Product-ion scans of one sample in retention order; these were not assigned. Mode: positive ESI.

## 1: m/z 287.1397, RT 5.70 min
```
    104.0497/809
    112.9910/330
    117.0530/296
    120.0784/487
    131.0670/296
    131.0852/348
    132.0822/1000
    132.1012/504
    133.1051/313
    134.0897/391
    135.1451/296
    147.0896/365
    152.0453/400
    159.0901/330
    160.1023/739
    161.0948/365
    161.1124/435
    164.0690/304
    190.0894/356
    197.0396/487
    203.1148/409
    228.1818/426
```

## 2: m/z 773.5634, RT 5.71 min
```
    117.0921/1000
    118.0944/517
    205.0939/505
    309.2721/341
    343.1451/242
    400.1592/264
    414.0090/55
    425.0853/253
    439.8528/286
    450.1265/352
    470.8611/385
    490.8096/275
    514.7465/319
    525.9879/363
    580.1413/198
    683.0200/363
```

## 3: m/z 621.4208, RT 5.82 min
```
    243.1205/299
    252.9248/248
    291.1485/273
    307.8561/316
    371.1506/308
    390.8024/308
    391.2078/376
    405.2275/120
    411.0740/316
    429.7968/145
    464.0963/273
    465.8087/291
    485.2124/436
    511.1852/239
    523.1205/265
    525.2349/128
    546.3758/248
    589.4013/214
    600.3430/385
    619.3738/350
    619.4135/239
    621.4232/1000
```

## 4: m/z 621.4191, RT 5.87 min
```
    171.0636/191
    219.8823/287
    258.9137/229
    259.0258/325
    267.9880/287
    322.9160/280
    338.8740/191
    353.9988/185
    357.1589/172
    359.7779/268
    370.9550/185
    371.1773/191
    387.1398/223
    387.9626/172
    411.8005/261
    470.7486/185
    522.8109/255
    529.1603/325
    553.6525/191
    577.2682/229
    619.4305/236
    621.4158/1000
```

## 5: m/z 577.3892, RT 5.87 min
```
    135.0779/225
    163.0812/256
    167.0267/217
    169.0624/140
    241.9240/78
    273.9606/202
    274.1682/326
    323.1521/248
    330.9012/256
    331.1873/209
    340.6736/39
    371.1543/140
    400.9875/295
    412.8149/248
    436.9646/225
    451.0599/124
    545.3432/341
    552.7725/318
    575.3660/295
    577.3843/1000
    577.3951/527
```

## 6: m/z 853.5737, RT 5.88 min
```
    129.9913/292
    143.9204/234
    158.9646/338
    226.9656/286
    259.7343/266
    262.9099/266
    283.9563/260
    300.2590/208
    333.9385/214
    341.0980/214
    397.8253/370
    457.1717/221
    506.3276/299
    535.2256/227
    546.2407/227
    550.3231/234
    652.7766/240
    677.9626/221
    738.8148/227
    808.0234/247
    839.6205/247
    853.5807/1000
```

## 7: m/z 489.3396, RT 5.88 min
```
    130.0663/358
    132.0798/425
    132.9903/283
    145.0617/387
    156.0819/368
    160.9987/330
    178.1273/349
    291.0161/415
    294.1994/302
    298.9329/330
    303.1389/358
    304.8706/443
    322.8733/406
    351.1214/292
    365.1445/302
    368.3110/349
    399.0690/557
    419.1559/519
    420.1834/358
    437.1937/358
    487.3455/321
    489.3405/1000
```

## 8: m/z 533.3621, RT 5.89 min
```
    120.9787/271
    138.0060/169
    171.0663/347
    212.9782/263
    248.9428/365
    261.8493/297
    263.8661/220
    287.9785/186
    291.1995/441
    302.9691/280
    314.8484/288
    324.9365/203
    373.1819/305
    409.0508/212
    438.0722/195
    467.3048/161
    471.9198/169
    495.2908/271
    515.0355/42
    531.1907/254
    533.3615/1000
```

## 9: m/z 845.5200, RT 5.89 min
```
    107.9725/238
    165.9225/200
    185.0764/206
    234.2649/200
    242.9251/219
    245.0235/200
    249.0998/238
    289.1517/213
    324.2803/369
    389.1673/244
    393.3286/344
    455.1783/200
    465.1560/213
    549.8707/206
    581.1580/206
    596.3314/188
    644.8278/269
    655.7297/306
    657.1014/256
    779.7352/194
    808.0117/356
    845.5191/1000
```

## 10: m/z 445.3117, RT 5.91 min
```
    107.9705/1000
    128.0652/800
    142.0807/940
    150.9923/600
    155.0096/260
    174.9328/680
    178.0795/940
    194.0560/780
    203.0213/740
    234.0213/880
    240.2245/800
    242.9468/680
    255.1042/900
    265.9751/620
    349.1662/560
    365.1476/420
    373.1243/880
    386.0679/700
    401.1703/520
    401.8811/600
    403.0750/280
    416.7797/900
```

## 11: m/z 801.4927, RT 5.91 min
```
    158.9647/152
    247.0184/128
    258.7506/145
    314.9438/135
    333.8006/121
    339.9046/114
    342.9129/135
    375.2803/110
    426.8394/121
    439.1686/138
    448.3211/110
    487.2138/117
    500.7498/110
    530.8102/141
    551.3232/110
    585.0704/117
    741.6638/121
    759.0444/114
    781.8210/114
    784.2938/121
    799.4550/117
    801.4893/1000
```

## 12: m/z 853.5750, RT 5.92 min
```
    277.8885/304
    281.9243/196
    390.3187/223
    404.7390/266
    441.4824/310
    445.8339/217
    456.8062/196
    504.7394/212
    543.9734/239
    545.9760/293
    548.1173/228
    569.9706/266
    572.7442/228
    596.0059/234
    620.8018/310
    679.2075/250
    722.1025/245
    737.0258/228
    807.9954/272
    808.9542/201
    833.7203/239
    853.5876/1000
```

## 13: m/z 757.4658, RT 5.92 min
```
    139.9112/120
    184.0949/134
    215.0952/123
    226.9474/103
    245.1046/154
    271.1482/131
    346.0195/92
    367.1525/126
    378.0964/115
    401.3028/120
    434.9162/117
    478.6890/103
    571.1401/103
    578.3020/101
    583.2809/112
    589.1986/103
    599.1636/134
    614.4405/112
    668.8421/126
    686.8226/117
    753.4943/103
    757.4655/1000
```

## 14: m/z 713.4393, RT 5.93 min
```
    106.0720/83
    216.0946/80
    216.1268/71
    241.9272/81
    285.2088/93
    288.1575/85
    295.3374/71
    326.8912/93
    331.1711/91
    340.9622/68
    375.2032/63
    397.7739/76
    432.9633/86
    450.2448/71
    622.7914/68
    639.7534/83
    643.0803/68
    649.1462/75
    680.5878/61
    683.0460/65
    689.6995/61
    713.4453/1000
```

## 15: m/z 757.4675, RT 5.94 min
```
    158.9596/674
    184.1030/1000
    276.1030/630
    278.0245/1000
    279.0476/674
    298.9088/630
    328.1375/739
    346.1268/696
    356.8320/978
    390.8260/630
    407.1892/652
    409.8080/718
    413.2682/674
    469.8252/848
    498.7786/870
    537.7753/913
    565.1577/805
    578.7615/935
    593.1667/761
    685.3502/870
    687.1908/978
    753.6144/870
```

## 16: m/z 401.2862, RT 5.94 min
```
    104.1336/146
    132.1035/771
    133.0661/834
    138.1183/708
    138.9218/834
    155.0864/1000
    162.0130/896
    217.1697/625
    232.9994/646
    249.0056/896
    258.9491/792
    277.8918/584
    282.0279/354
    283.2358/729
    283.2640/771
    284.2602/834
    308.0902/855
    335.0089/667
    355.2133/584
    399.3116/813
```

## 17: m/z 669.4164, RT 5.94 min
```
    158.9822/50
    170.0881/89
    171.0949/62
    199.1012/66
    216.0946/62
    229.0967/52
    239.1637/65
    262.1006/75
    287.1415/71
    348.8575/70
    350.8268/76
    407.2053/71
    419.2333/60
    427.8679/84
    455.8966/71
    461.7839/58
    536.0320/68
    557.3018/52
    565.3139/52
    597.3671/76
    598.3307/75
    669.4188/1000
```

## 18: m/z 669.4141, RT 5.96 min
```
    127.0312/77
    132.9926/93
    155.0743/112
    172.0725/67
    199.0955/74
    226.2736/69
    227.0107/101
    243.1106/81
    243.1335/67
    244.1239/84
    257.1394/70
    421.2610/69
    431.8458/82
    493.5470/72
    514.4484/69
    540.3214/67
    567.1039/77
    576.2885/64
    580.7357/60
    589.7540/69
    667.2213/65
    669.4159/1000
```

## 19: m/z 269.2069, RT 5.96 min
```
    95.0856/542
    98.9842/1000
    105.0720/448
    159.0650/427
    197.1066/208
    203.0328/531
    208.1034/458
    226.1479/500
    231.0862/250
    267.1806/354
```

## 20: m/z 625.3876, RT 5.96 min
```
    110.0338/65
    156.0794/62
    183.0997/66
    195.9319/65
    198.9720/73
    214.1176/61
    215.0922/63
    229.0123/59
    243.0770/69
    243.1236/63
    245.1013/61
    257.1394/71
    259.1220/102
    260.1130/62
    288.1507/63
    358.8763/69
    368.8253/65
    369.7638/66
    376.2185/66
    484.7740/79
    602.7397/61
    625.3929/1000
```

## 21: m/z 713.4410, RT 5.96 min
```
    200.0909/396
    216.9028/346
    245.9590/356
    247.0558/505
    278.2236/475
    299.1978/436
    360.8850/317
    371.1591/356
    404.8870/406
    411.2072/366
    439.1517/495
    456.1553/337
    465.1688/337
    487.0642/297
    498.6806/307
    518.8094/356
    527.1113/436
    534.7516/337
    549.8005/426
    581.2394/346
    596.7202/307
    713.4389/1000
```

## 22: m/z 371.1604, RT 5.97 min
```
    103.0538/292
    105.0659/448
    113.1328/500
    147.1161/552
    163.0127/365
    181.0585/510
    182.9246/333
    215.0980/406
    251.9760/302
    256.9799/458
    282.2752/323
    283.2681/1000
    284.2549/271
    286.3123/104
    289.1787/396
    310.3160/427
    365.2044/323
    368.3491/323
```

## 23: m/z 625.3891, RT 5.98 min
```
    110.0590/98
    127.0380/81
    156.0795/101
    186.0852/77
    214.1156/110
    230.1121/96
    243.1303/94
    243.1889/98
    287.1393/197
    303.0351/77
    303.1356/77
    347.1646/85
    357.1518/72
    358.1530/92
    359.7405/77
    419.2213/68
    481.7946/87
    497.3352/68
    542.4566/74
    622.4136/70
    623.4326/74
    625.3953/1000
```

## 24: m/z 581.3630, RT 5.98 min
```
    111.0404/62
    127.0514/61
    142.0547/76
    169.0859/81
    199.0962/76
    200.1039/68
    214.1210/65
    226.0582/64
    243.1362/67
    257.1460/78
    271.1515/62
    278.8782/70
    287.2225/62
    288.1678/64
    347.1497/68
    371.1700/74
    433.7922/68
    462.9738/80
    485.6687/68
    509.2838/70
    579.8204/74
    581.3665/1000
```

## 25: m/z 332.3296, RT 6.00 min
```
    132.9583/283
    168.0884/189
    190.0978/417
    197.0034/260
    240.2672/1000
    244.9022/134
    271.2172/244
    330.3227/220
    332.3248/575
```

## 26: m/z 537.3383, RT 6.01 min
```
    111.0413/83
    121.0686/95
    127.0335/75
    171.0065/83
    188.0725/77
    199.0940/79
    201.1032/81
    213.1004/91
    240.8791/83
    251.1366/87
    259.1255/75
    275.1252/99
    359.0540/93
    394.2255/81
    410.6549/85
    425.2073/75
    461.1173/97
    463.1454/77
    476.2148/83
    479.2785/91
    511.9375/87
    537.3411/1000
```

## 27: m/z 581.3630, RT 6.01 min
```
    98.0311/151
    129.9870/159
    141.0530/143
    166.1022/151
    171.0586/127
    194.1920/147
    200.0996/204
    202.1290/200
    220.9080/188
    230.1253/131
    232.0951/131
    264.0992/155
    357.1408/139
    364.8626/196
    377.2109/192
    464.7916/192
    466.8148/151
    469.2433/163
    472.7897/151
    475.4029/151
    509.2610/143
    581.3612/1000
```

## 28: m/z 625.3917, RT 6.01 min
```
    173.0244/327
    184.1058/319
    205.0285/381
    215.0824/434
    227.0319/327
    273.8951/389
    279.9196/372
    300.8875/327
    309.2759/336
    350.8793/389
    357.1444/336
    359.1558/540
    371.1496/310
    372.1772/425
    395.0281/363
    421.3065/398
    423.8800/345
    478.4107/354
    553.3209/363
    622.4222/345
    623.4080/345
    625.3858/1000
```

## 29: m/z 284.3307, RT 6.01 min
```
    139.1120/1000
    253.3050/91
```

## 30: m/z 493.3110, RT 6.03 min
```
    112.0516/229
    127.0425/212
    142.0215/157
    152.9868/140
    200.1024/143
    213.9729/130
    230.1253/140
    233.0633/150
    245.1327/136
    262.1008/154
    272.9374/133
    282.1718/160
    318.6707/143
    349.8584/130
    351.2559/201
    357.1480/195
    359.1557/154
    381.1951/136
    387.1481/150
    431.1415/136
    491.1847/150
    493.3139/1000
```

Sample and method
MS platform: maXis
Sample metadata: run type: standard; method: Bruker maXis qTOF, positive ESI, C18 reversed phase LC-MS/MS
Study: NIH Natural Products Library
